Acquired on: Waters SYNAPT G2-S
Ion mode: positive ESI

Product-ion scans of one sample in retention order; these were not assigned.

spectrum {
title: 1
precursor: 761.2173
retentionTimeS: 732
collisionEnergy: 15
mass | Int. (%)
---: | ---:
281.049 | 100
283.048 | 100
282.051 | 86
281.056 | 49
343.013 | 42
761.212 | 39
147.067 | 34
505.104 | 31
149.046 | 30
342.019 | 29
221.085 | 28
356.064 | 26
299.059 | 19
222.090 | 17
341.017 | 15
223.084 | 14
400.990 | 14
417.036 | 13
416.036 | 13
284.043 | 13
207.032 | 13
418.036 | 11
284.056 | 11
149.060 | 11
301.055 | 11
328.962 | 10
222.083 | 10
361.032 | 10
223.078 | 9
281.128 | 9
325.985 | 9
225.047 | 8
450.756 | 8
268.010 | 8
329.970 | 8
358.065 | 8
}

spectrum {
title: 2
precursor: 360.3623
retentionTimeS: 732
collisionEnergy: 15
mass | Int. (%)
---: | ---:
360.361 | 100
268.307 | 56
266.084 | 43
178.173 | 42
268.298 | 42
188.128 | 41
166.061 | 31
268.981 | 30
203.154 | 28
197.102 | 27
234.131 | 26
135.120 | 25
251.247 | 24
328.955 | 22
204.162 | 21
323.005 | 21
195.012 | 20
137.098 | 19
149.028 | 19
159.113 | 17
342.024 | 16
195.115 | 14
269.301 | 14
344.014 | 14
326.984 | 14
329.796 | 14
160.039 | 14
108.046 | 13
222.122 | 13
317.165 | 13
343.008 | 13
143.038 | 12
254.069 | 12
}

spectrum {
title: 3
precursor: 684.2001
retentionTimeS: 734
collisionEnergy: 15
mass | Int. (%)
---: | ---:
341.019 | 100
429.087 | 38
221.085 | 38
355.071 | 35
430.088 | 35
281.052 | 24
266.997 | 24
342.017 | 23
207.031 | 22
324.984 | 20
400.987 | 18
147.066 | 17
343.016 | 16
356.067 | 12
431.084 | 11
684.200 | 10
357.065 | 8
208.034 | 8
267.999 | 6
265.017 | 6
282.052 | 5
659.515 | 5
222.090 | 5
359.027 | 5
356.074 | 5
431.093 | 4
222.083 | 4
335.752 | 4
}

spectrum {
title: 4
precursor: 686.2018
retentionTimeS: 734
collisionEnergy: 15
mass | Int. (%)
---: | ---:
342.020 | 100
343.016 | 75
341.019 | 62
431.088 | 59
147.067 | 50
207.032 | 42
221.085 | 32
430.084 | 32
223.085 | 30
357.066 | 28
268.003 | 28
281.053 | 26
326.984 | 26
209.028 | 25
356.066 | 25
267.997 | 24
430.094 | 22
325.984 | 22
283.052 | 19
266.999 | 19
208.036 | 18
344.012 | 18
355.071 | 17
429.094 | 16
355.063 | 15
429.081 | 15
476.998 | 13
686.195 | 13
432.082 | 13
666.314 | 13
222.084 | 13
528.816 | 12
281.046 | 12
149.048 | 11
504.752 | 11
343.004 | 10
}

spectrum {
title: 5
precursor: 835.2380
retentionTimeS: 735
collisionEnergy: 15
mass | Int. (%)
---: | ---:
281.051 | 100
357.067 | 98
356.072 | 89
282.052 | 80
283.048 | 79
221.085 | 78
355.064 | 69
266.997 | 62
355.071 | 58
222.086 | 57
341.014 | 52
343.012 | 48
147.065 | 43
207.032 | 43
835.233 | 38
267.994 | 32
358.065 | 30
223.082 | 29
268.008 | 24
268.994 | 24
341.023 | 24
326.965 | 22
373.301 | 21
186.063 | 21
284.051 | 20
516.320 | 20
755.028 | 20
499.698 | 19
300.051 | 18
402.979 | 18
400.997 | 18
285.012 | 17
355.080 | 17
209.030 | 17
431.093 | 16
149.045 | 16
}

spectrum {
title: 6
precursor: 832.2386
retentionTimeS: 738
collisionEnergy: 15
mass | Int. (%)
---: | ---:
281.052 | 100
355.072 | 74
221.084 | 70
355.065 | 56
267.000 | 55
356.070 | 46
341.016 | 46
282.051 | 27
207.031 | 25
357.069 | 22
326.963 | 21
832.242 | 17
267.998 | 17
283.048 | 15
342.017 | 15
400.992 | 13
429.089 | 12
147.065 | 11
222.085 | 10
503.101 | 9
149.044 | 8
416.039 | 8
268.998 | 8
415.036 | 7
400.981 | 7
702.671 | 7
430.080 | 7
209.033 | 6
328.958 | 6
358.069 | 6
283.057 | 6
343.024 | 5
670.287 | 5
327.971 | 5
344.969 | 5
504.099 | 4
}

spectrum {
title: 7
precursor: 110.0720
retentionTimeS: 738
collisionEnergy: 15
mass | Int. (%)
---: | ---:
100.945 | 100
}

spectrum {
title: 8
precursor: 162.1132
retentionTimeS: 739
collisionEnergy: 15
mass | Int. (%)
---: | ---:
162.112 | 100
148.075 | 62
}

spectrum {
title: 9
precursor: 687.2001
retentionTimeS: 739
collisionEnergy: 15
mass | Int. (%)
---: | ---:
343.014 | 100
267.000 | 48
341.017 | 45
223.077 | 31
431.086 | 31
147.068 | 29
148.066 | 29
356.073 | 26
268.996 | 25
342.017 | 25
221.083 | 21
222.087 | 21
687.194 | 20
429.085 | 20
357.065 | 19
358.072 | 18
433.078 | 16
312.289 | 16
532.714 | 14
282.047 | 13
265.017 | 12
432.092 | 12
357.072 | 12
449.346 | 11
429.096 | 11
209.031 | 11
354.136 | 11
446.219 | 11
227.036 | 11
266.011 | 10
209.014 | 10
476.001 | 10
285.013 | 10
402.988 | 10
544.163 | 9
650.459 | 9
}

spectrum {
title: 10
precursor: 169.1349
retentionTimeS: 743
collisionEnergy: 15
mass | Int. (%)
---: | ---:
124.087 | 100
141.057 | 69
125.071 | 57
123.954 | 49
123.093 | 47
122.060 | 41
150.037 | 41
141.093 | 39
153.137 | 39
}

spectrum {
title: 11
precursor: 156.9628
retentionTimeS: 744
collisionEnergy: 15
mass | Int. (%)
---: | ---:
110.075 | 100
110.222 | 71
130.064 | 47
138.950 | 47
}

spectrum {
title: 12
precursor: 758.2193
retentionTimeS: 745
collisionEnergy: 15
mass | Int. (%)
---: | ---:
281.051 | 100
341.017 | 39
221.086 | 32
282.051 | 22
207.034 | 19
147.065 | 18
326.965 | 16
429.084 | 15
355.071 | 13
415.041 | 10
266.999 | 10
342.018 | 10
283.046 | 9
503.104 | 9
416.036 | 8
505.105 | 8
324.987 | 8
415.029 | 8
147.068 | 7
758.215 | 7
430.093 | 7
327.967 | 6
149.045 | 6
299.059 | 6
429.093 | 6
222.085 | 6
148.068 | 5
343.014 | 5
265.020 | 4
208.033 | 4
356.071 | 4
}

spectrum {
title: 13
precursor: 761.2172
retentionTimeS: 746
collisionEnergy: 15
mass | Int. (%)
---: | ---:
281.051 | 100
282.052 | 75
283.051 | 75
761.219 | 51
221.083 | 42
207.033 | 41
147.068 | 33
267.000 | 32
223.088 | 29
431.095 | 28
506.103 | 27
341.021 | 24
357.072 | 22
342.022 | 21
284.048 | 19
344.018 | 18
327.970 | 17
329.961 | 17
429.086 | 17
268.000 | 16
416.036 | 16
328.961 | 16
343.021 | 15
149.062 | 15
343.060 | 14
222.081 | 14
208.031 | 14
358.070 | 14
417.040 | 13
268.997 | 13
326.967 | 13
478.006 | 13
355.070 | 12
180.904 | 12
425.068 | 11
341.010 | 11
}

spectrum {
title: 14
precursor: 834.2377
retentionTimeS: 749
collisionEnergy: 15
mass | Int. (%)
---: | ---:
355.070 | 100
356.070 | 90
221.084 | 76
281.053 | 64
357.065 | 50
266.998 | 41
147.067 | 30
341.017 | 29
282.054 | 27
222.088 | 23
267.993 | 20
149.047 | 19
268.996 | 17
357.076 | 16
207.034 | 16
834.231 | 13
343.017 | 12
645.602 | 12
282.047 | 11
284.048 | 11
429.094 | 11
342.015 | 9
531.444 | 9
834.246 | 8
283.053 | 8
338.364 | 8
400.984 | 8
402.979 | 8
401.982 | 7
313.222 | 7
358.072 | 7
635.081 | 6
250.971 | 6
416.036 | 6
182.104 | 6
492.891 | 6
}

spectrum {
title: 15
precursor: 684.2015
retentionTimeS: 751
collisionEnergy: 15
mass | Int. (%)
---: | ---:
341.017 | 100
429.087 | 54
342.016 | 37
221.085 | 35
266.999 | 34
355.067 | 31
281.050 | 25
207.032 | 22
356.066 | 18
281.055 | 12
400.982 | 12
430.094 | 10
343.016 | 10
431.087 | 9
324.987 | 8
355.075 | 8
430.083 | 7
268.003 | 6
149.042 | 6
359.029 | 6
222.086 | 6
223.083 | 6
282.053 | 5
415.036 | 5
147.063 | 4
357.065 | 4
344.014 | 4
}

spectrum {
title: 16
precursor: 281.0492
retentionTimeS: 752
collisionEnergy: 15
mass | Int. (%)
---: | ---:
198.919 | 100
216.930 | 26
179.114 | 18
262.213 | 17
121.087 | 17
249.982 | 16
265.023 | 16
178.964 | 15
234.938 | 14
189.121 | 14
199.910 | 14
181.042 | 13
192.979 | 13
201.044 | 13
147.045 | 12
263.177 | 12
266.090 | 12
222.955 | 12
224.935 | 12
133.103 | 11
206.023 | 10
224.125 | 10
236.941 | 10
169.032 | 10
180.907 | 10
183.922 | 9
211.072 | 9
251.000 | 9
108.044 | 9
199.073 | 8
152.067 | 8
267.998 | 8
177.966 | 8
242.956 | 8
235.175 | 8
222.940 | 8
}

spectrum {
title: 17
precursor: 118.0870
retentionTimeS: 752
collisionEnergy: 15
mass | Int. (%)
---: | ---:
118.088 | 100
102.088 | 72
}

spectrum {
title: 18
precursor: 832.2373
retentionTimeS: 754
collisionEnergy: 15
mass | Int. (%)
---: | ---:
355.069 | 100
281.051 | 52
221.084 | 38
266.999 | 32
341.016 | 29
356.074 | 18
147.067 | 16
357.067 | 15
282.049 | 14
207.034 | 13
400.986 | 12
356.066 | 12
326.969 | 10
415.032 | 10
832.235 | 8
429.089 | 8
222.086 | 7
283.047 | 6
503.106 | 6
342.019 | 6
416.036 | 5
324.984 | 5
357.080 | 5
430.089 | 4
401.982 | 4
209.034 | 4
}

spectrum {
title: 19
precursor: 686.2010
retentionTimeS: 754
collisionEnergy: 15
mass | Int. (%)
---: | ---:
341.019 | 100
342.018 | 82
343.013 | 70
431.085 | 53
207.032 | 51
147.065 | 43
221.085 | 34
341.012 | 34
223.081 | 33
357.068 | 32
356.071 | 31
222.085 | 30
282.053 | 23
344.015 | 23
209.023 | 21
148.070 | 20
268.004 | 20
268.995 | 19
430.086 | 18
355.066 | 18
149.063 | 18
281.059 | 15
177.100 | 15
401.988 | 14
430.094 | 14
281.046 | 13
686.206 | 13
382.901 | 13
249.182 | 13
281.053 | 13
222.089 | 12
326.982 | 12
223.093 | 11
282.043 | 11
290.087 | 11
469.115 | 10
}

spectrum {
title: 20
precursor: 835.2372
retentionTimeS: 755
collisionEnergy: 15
mass | Int. (%)
---: | ---:
355.069 | 100
281.051 | 79
356.070 | 65
357.070 | 37
221.086 | 28
343.014 | 27
283.046 | 25
282.049 | 24
149.045 | 21
356.063 | 21
341.016 | 19
358.067 | 15
402.984 | 15
835.229 | 15
147.068 | 14
328.965 | 13
224.084 | 13
147.065 | 13
222.086 | 12
282.058 | 12
266.995 | 12
357.061 | 12
326.966 | 11
725.888 | 11
327.967 | 10
268.991 | 10
429.080 | 9
529.307 | 9
792.735 | 9
359.069 | 9
267.004 | 8
400.977 | 8
140.038 | 8
360.061 | 8
283.039 | 8
209.041 | 8
}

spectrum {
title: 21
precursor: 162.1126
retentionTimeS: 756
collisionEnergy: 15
mass | Int. (%)
---: | ---:
142.034 | 100
147.114 | 92
162.111 | 55
119.058 | 39
}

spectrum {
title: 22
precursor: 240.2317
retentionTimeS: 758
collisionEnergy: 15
mass | Int. (%)
---: | ---:
169.013 | 100
152.942 | 84
149.109 | 80
148.970 | 78
194.092 | 67
205.161 | 62
132.051 | 51
134.062 | 51
191.000 | 51
169.065 | 51
165.069 | 49
211.094 | 49
179.102 | 44
138.928 | 42
172.107 | 38
156.082 | 37
168.103 | 36
200.070 | 33
224.199 | 33
226.119 | 31
}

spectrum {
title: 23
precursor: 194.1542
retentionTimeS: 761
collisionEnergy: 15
mass | Int. (%)
---: | ---:
138.951 | 100
156.963 | 31
158.951 | 19
136.110 | 13
105.949 | 12
120.943 | 12
123.090 | 11
110.030 | 11
149.113 | 11
176.105 | 10
106.961 | 9
107.088 | 8
138.085 | 7
104.945 | 7
194.154 | 6
110.098 | 5
151.088 | 5
138.056 | 5
161.063 | 5
174.977 | 5
133.077 | 5
176.068 | 5
126.077 | 4
}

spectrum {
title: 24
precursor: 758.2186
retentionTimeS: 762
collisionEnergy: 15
mass | Int. (%)
---: | ---:
281.051 | 100
341.018 | 42
221.085 | 29
147.066 | 27
282.051 | 19
355.068 | 15
266.999 | 14
207.033 | 13
326.967 | 11
415.037 | 10
342.015 | 10
758.220 | 9
429.092 | 8
503.110 | 8
356.069 | 8
327.962 | 6
149.045 | 6
504.105 | 6
283.050 | 5
343.014 | 5
222.086 | 5
208.034 | 5
267.997 | 5
}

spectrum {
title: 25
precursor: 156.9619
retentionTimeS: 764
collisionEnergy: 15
mass | Int. (%)
---: | ---:
110.072 | 100
}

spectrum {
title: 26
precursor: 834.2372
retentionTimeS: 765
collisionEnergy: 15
mass | Int. (%)
---: | ---:
355.071 | 100
281.052 | 68
356.068 | 57
357.065 | 56
282.050 | 46
221.084 | 44
283.046 | 39
147.067 | 35
834.233 | 31
267.001 | 28
417.031 | 25
207.034 | 23
430.083 | 22
222.082 | 20
814.400 | 18
268.000 | 17
358.070 | 16
341.015 | 16
283.053 | 16
328.967 | 16
342.020 | 15
834.249 | 14
341.022 | 13
223.079 | 11
207.028 | 11
416.031 | 11
761.501 | 11
268.006 | 10
664.238 | 10
832.225 | 9
222.090 | 9
402.980 | 9
415.043 | 9
429.086 | 9
378.813 | 9
383.008 | 8
}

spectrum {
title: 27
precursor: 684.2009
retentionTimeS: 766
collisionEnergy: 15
mass | Int. (%)
---: | ---:
341.018 | 100
355.071 | 42
429.088 | 38
221.084 | 29
207.032 | 28
342.021 | 25
147.066 | 24
281.053 | 22
267.002 | 20
356.071 | 18
343.017 | 17
430.083 | 16
431.085 | 14
324.986 | 13
684.197 | 12
282.051 | 11
207.037 | 9
222.089 | 9
268.002 | 7
400.984 | 7
208.031 | 6
266.993 | 6
475.004 | 5
357.062 | 5
325.988 | 5
360.025 | 4
149.044 | 4
}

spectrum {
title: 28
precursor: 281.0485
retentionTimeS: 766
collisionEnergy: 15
mass | Int. (%)
---: | ---:
198.920 | 100
202.049 | 43
216.928 | 25
268.003 | 25
250.965 | 21
205.013 | 15
161.114 | 14
200.911 | 14
240.237 | 14
217.208 | 14
178.964 | 13
222.941 | 13
240.940 | 13
266.157 | 13
266.027 | 12
203.055 | 12
226.127 | 12
180.914 | 12
144.059 | 12
191.003 | 12
248.988 | 12
132.078 | 11
265.017 | 11
120.938 | 11
149.098 | 11
205.020 | 10
264.117 | 9
135.094 | 9
131.087 | 9
144.081 | 9
257.274 | 9
203.002 | 9
263.209 | 9
266.107 | 8
268.976 | 8
164.916 | 8
}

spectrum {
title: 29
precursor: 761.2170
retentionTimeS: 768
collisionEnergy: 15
mass | Int. (%)
---: | ---:
281.055 | 100
283.047 | 94
343.014 | 90
282.054 | 85
431.088 | 65
282.046 | 49
342.018 | 48
147.065 | 45
341.012 | 45
207.033 | 45
344.016 | 39
761.223 | 34
284.041 | 32
149.047 | 32
731.860 | 30
417.038 | 26
266.995 | 25
269.000 | 25
284.052 | 25
148.074 | 25
341.017 | 21
225.044 | 21
268.992 | 20
229.818 | 19
356.073 | 18
148.064 | 18
268.008 | 17
343.028 | 17
416.039 | 17
222.081 | 16
345.807 | 16
328.963 | 16
505.114 | 15
361.023 | 15
223.087 | 15
221.085 | 15
}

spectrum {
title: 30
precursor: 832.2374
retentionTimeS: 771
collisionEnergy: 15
mass | Int. (%)
---: | ---:
355.071 | 100
281.051 | 85
221.085 | 44
356.069 | 43
266.998 | 30
357.068 | 29
341.016 | 27
207.033 | 24
282.050 | 19
832.244 | 17
326.965 | 14
415.034 | 14
147.066 | 13
342.019 | 11
400.983 | 9
223.084 | 9
341.025 | 8
222.082 | 7
283.040 | 6
429.089 | 6
285.009 | 5
402.981 | 5
149.046 | 5
268.002 | 5
588.703 | 5
222.090 | 4
148.067 | 4
416.031 | 4
267.996 | 4
503.104 | 4
429.082 | 4
}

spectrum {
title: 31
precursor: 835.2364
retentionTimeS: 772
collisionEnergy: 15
mass | Int. (%)
---: | ---:
281.050 | 100
357.069 | 78
283.049 | 70
221.085 | 67
355.071 | 67
356.065 | 51
222.085 | 42
343.014 | 41
266.998 | 39
356.075 | 36
358.064 | 34
355.062 | 33
282.055 | 29
223.082 | 26
342.021 | 24
282.047 | 24
268.007 | 22
208.031 | 20
147.068 | 19
341.016 | 19
835.243 | 19
148.072 | 19
268.977 | 14
416.034 | 14
641.721 | 14
402.978 | 13
207.033 | 13
289.915 | 13
151.041 | 13
833.246 | 13
221.176 | 12
419.038 | 12
267.999 | 12
284.053 | 11
458.123 | 11
149.046 | 11
}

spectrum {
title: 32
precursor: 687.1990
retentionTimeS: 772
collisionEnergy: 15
mass | Int. (%)
---: | ---:
341.018 | 100
431.084 | 87
342.016 | 59
343.016 | 58
343.022 | 39
356.071 | 36
207.034 | 36
687.191 | 35
326.990 | 33
149.061 | 29
430.092 | 25
654.095 | 25
250.145 | 25
344.019 | 22
281.052 | 21
324.987 | 21
440.824 | 21
191.004 | 20
509.176 | 19
355.072 | 18
222.083 | 17
147.063 | 16
400.986 | 16
578.716 | 16
524.264 | 16
263.039 | 16
266.995 | 16
225.044 | 15
209.026 | 15
267.004 | 15
529.540 | 15
344.010 | 15
616.379 | 14
283.049 | 13
432.084 | 13
295.117 | 13
}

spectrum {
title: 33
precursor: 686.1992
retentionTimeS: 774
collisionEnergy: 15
mass | Int. (%)
---: | ---:
342.017 | 100
341.021 | 89
430.089 | 78
343.014 | 55
431.087 | 48
341.013 | 44
343.022 | 44
207.031 | 33
221.087 | 31
357.065 | 31
267.001 | 29
207.036 | 24
629.354 | 22
268.003 | 21
147.064 | 18
356.066 | 17
268.994 | 17
502.871 | 17
400.983 | 16
454.311 | 15
432.092 | 14
281.045 | 14
686.203 | 14
283.052 | 13
644.236 | 13
686.190 | 13
194.875 | 13
529.845 | 13
359.023 | 13
267.997 | 13
635.529 | 13
208.035 | 12
380.100 | 12
584.567 | 12
222.088 | 12
654.174 | 12
}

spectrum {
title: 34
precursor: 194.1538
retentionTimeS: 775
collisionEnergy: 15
mass | Int. (%)
---: | ---:
138.952 | 100
156.962 | 39
154.981 | 13
138.115 | 9
122.956 | 8
115.057 | 8
179.104 | 7
140.968 | 7
136.112 | 6
108.058 | 6
136.056 | 6
137.086 | 6
150.106 | 5
161.124 | 5
174.967 | 5
126.017 | 4
}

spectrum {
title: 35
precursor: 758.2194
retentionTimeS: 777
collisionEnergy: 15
mass | Int. (%)
---: | ---:
281.051 | 100
341.016 | 44
221.085 | 33
326.966 | 23
147.066 | 22
282.050 | 19
207.032 | 16
415.033 | 12
429.091 | 12
283.049 | 12
266.999 | 11
208.032 | 11
342.021 | 11
355.068 | 11
758.216 | 10
222.085 | 10
504.105 | 9
503.104 | 9
417.034 | 8
149.046 | 8
429.080 | 8
415.041 | 6
324.986 | 6
505.105 | 5
327.971 | 4
327.964 | 4
}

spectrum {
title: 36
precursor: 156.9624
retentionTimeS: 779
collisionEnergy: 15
mass | Int. (%)
---: | ---:
130.426 | 100
139.032 | 91
156.960 | 88
}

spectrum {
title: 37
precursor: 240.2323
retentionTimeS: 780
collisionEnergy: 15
mass | Int. (%)
---: | ---:
183.074 | 100
226.080 | 97
206.094 | 76
225.072 | 71
139.124 | 68
183.117 | 68
139.948 | 65
140.946 | 59
156.962 | 59
184.939 | 59
191.000 | 59
214.098 | 59
198.149 | 47
210.112 | 47
227.169 | 47
121.067 | 44
129.065 | 44
139.027 | 44
149.987 | 44
177.006 | 44
199.930 | 44
119.060 | 41
}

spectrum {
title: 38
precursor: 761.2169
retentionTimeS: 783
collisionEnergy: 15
mass | Int. (%)
---: | ---:
281.052 | 100
283.048 | 74
343.014 | 64
221.085 | 48
223.081 | 35
147.067 | 33
761.209 | 30
207.034 | 28
284.050 | 27
342.020 | 27
282.049 | 23
431.089 | 23
326.970 | 22
328.961 | 20
357.074 | 19
222.085 | 18
432.088 | 18
341.018 | 18
503.113 | 18
208.039 | 17
355.075 | 16
504.107 | 15
431.079 | 15
341.010 | 15
268.003 | 15
505.108 | 13
738.880 | 12
283.060 | 12
268.995 | 12
358.068 | 12
355.066 | 11
417.035 | 11
430.095 | 11
149.062 | 10
342.012 | 10
357.060 | 10
}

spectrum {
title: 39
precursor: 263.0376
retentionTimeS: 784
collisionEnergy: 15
mass | Int. (%)
---: | ---:
179.982 | 100
160.902 | 95
176.959 | 95
184.937 | 87
236.104 | 87
105.071 | 84
231.185 | 84
236.114 | 74
224.132 | 71
130.067 | 68
163.089 | 68
184.081 | 66
211.084 | 63
184.963 | 61
244.041 | 61
211.075 | 59
121.100 | 58
140.943 | 55
176.982 | 55
218.186 | 55
249.094 | 55
158.098 | 55
129.071 | 53
166.966 | 53
147.118 | 50
249.161 | 50
115.053 | 47
220.205 | 47
191.153 | 45
207.193 | 45
250.969 | 45
184.971 | 37
}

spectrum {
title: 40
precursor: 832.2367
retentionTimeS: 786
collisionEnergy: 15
mass | Int. (%)
---: | ---:
355.071 | 100
281.050 | 86
221.084 | 51
341.017 | 28
356.069 | 22
266.999 | 20
282.049 | 19
357.065 | 17
326.968 | 16
429.086 | 16
207.033 | 16
832.236 | 13
283.047 | 11
342.020 | 10
327.963 | 10
267.005 | 9
415.037 | 8
147.067 | 7
222.083 | 7
343.016 | 6
149.046 | 6
400.978 | 6
430.087 | 5
299.060 | 5
268.998 | 5
267.996 | 4
208.033 | 4
}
